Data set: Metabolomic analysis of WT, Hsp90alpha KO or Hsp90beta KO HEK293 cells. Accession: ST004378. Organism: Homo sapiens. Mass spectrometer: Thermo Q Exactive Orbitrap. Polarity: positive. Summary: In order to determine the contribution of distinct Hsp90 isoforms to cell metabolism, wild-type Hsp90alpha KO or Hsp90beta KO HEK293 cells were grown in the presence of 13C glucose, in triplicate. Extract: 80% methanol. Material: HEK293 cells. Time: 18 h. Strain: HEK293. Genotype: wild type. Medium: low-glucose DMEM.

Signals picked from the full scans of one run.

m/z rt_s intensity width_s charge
489.192 611 1.6e5 9 -
190.118 611 1.6e5 12 -
149.515 611 1.6e5 5 -
134.273 611 1.6e5 6 -
200.608 611 1.6e5 8 -
100.920 611 8.2e4 12 -
127.019 612 3.1e5 13 -
169.044 612 2.9e5 11 -
325.112 612 2.6e5 12 -
789.071 612 2.2e5 7 -
543.174 612 2.0e5 7 -
775.072 612 1.8e5 15 -
146.833 612 1.8e5 7 -
394.117 612 1.7e5 8 -
590.112 612 1.7e5 11 -
85.028 612 1.6e5 8 -
93.323 612 8.3e4 6 -
225.242 612 6.1e4 6 -
876.107 612 5.6e4 9 -
103.799 613 3.0e5 11 -
781.082 613 2.8e5 8 -
465.098 613 1.8e5 11 -
127.039 613 1.8e5 7 -
85.052 613 1.7e5 12 -
129.223 613 1.0e5 7 -
216.129 613 1.0e5 9 -
225.053 613 9.0e4 11 -
154.097 613 8.3e4 36 -
95.881 613 8.0e4 8 -
106.515 613 7.7e4 7 -
204.087 613 7.5e4 20 -
186.360 613 7.5e4 8 -
794.129 613 7.4e4 14 -
265.263 613 6.7e4 7 -
84.559 613 5.8e4 6 -
151.089 614 3.2e5 13 -
85.048 614 3.0e5 14 -
432.171 614 2.0e5 9 -
145.049 614 1.8e5 14 -
93.560 614 1.3e5 11 -
544.102 614 7.0e4 14 -
253.646 614 6.9e4 9 -
553.058 616 2.9e5 14 -
283.049 616 2.7e5 13 -
555.055 616 2.5e5 12 -
287.135 616 2.4e5 13 -
660.062 616 1.8e5 11 -
79.450 616 1.5e5 13 -
495.061 616 8.1e4 14 -
285.047 617 3.5e5 15 -
497.058 617 3.2e5 12 -
391.053 617 2.9e5 15 -
181.037 617 2.6e5 14 -
442.059 617 2.4e5 9 -
287.043 617 2.3e5 12 -
173.083 617 2.2e5 8 -
79.228 617 2.0e5 13 -
130.063 617 1.7e5 11 -
662.058 617 1.6e5 7 -
87.044 617 1.5e5 17 -
79.006 617 1.5e5 8 -
151.096 617 1.5e5 176 -
75.031 617 1.4e5 9 -
159.113 617 1.4e5 5 -
872.075 617 1.4e5 7 -
168.900 617 1.2e5 7 -
138.055 617 1.1e5 6 -
339.048 617 6.5e4 8 -
795.057 617 6.1e4 9 -
78.784 617 4.9e4 11 -
551.061 618 3.1e5 14 -
100.076 618 2.0e5 30 -
111.055 618 1.5e5 37 -
503.049 618 1.4e5 11 -
128.071 618 1.4e5 43 -
658.065 618 1.3e5 7 -
525.044 618 1.1e5 6 -
393.050 619 2.8e5 15 -
180.086 619 2.0e5 19 -
550.062 619 1.5e5 13 -
395.047 619 1.3e5 19 -
170.096 619 9.3e4 11 -
130.089 619 9.0e4 5 -
75.100 619 8.8e4 24 -
343.123 619 8.6e4 7 -
79.227 619 8.2e4 15 -
400.028 619 7.6e4 13 -
247.128 619 3.3e4 5 -
721.054 620 3.4e5 15 -
554.056 620 2.6e5 14 -
501.050 620 2.2e5 13 -
86.060 620 2.0e5 27 -
605.060 620 1.7e5 14 -
344.041 620 1.5e5 8 -
292.102 620 1.3e5 13 -
450.047 620 1.3e5 14 -
289.041 620 1.1e5 9 -
105.074 620 1.0e5 9 -
78.784 620 5.8e4 7 -
382.119 620 3.9e4 6 -
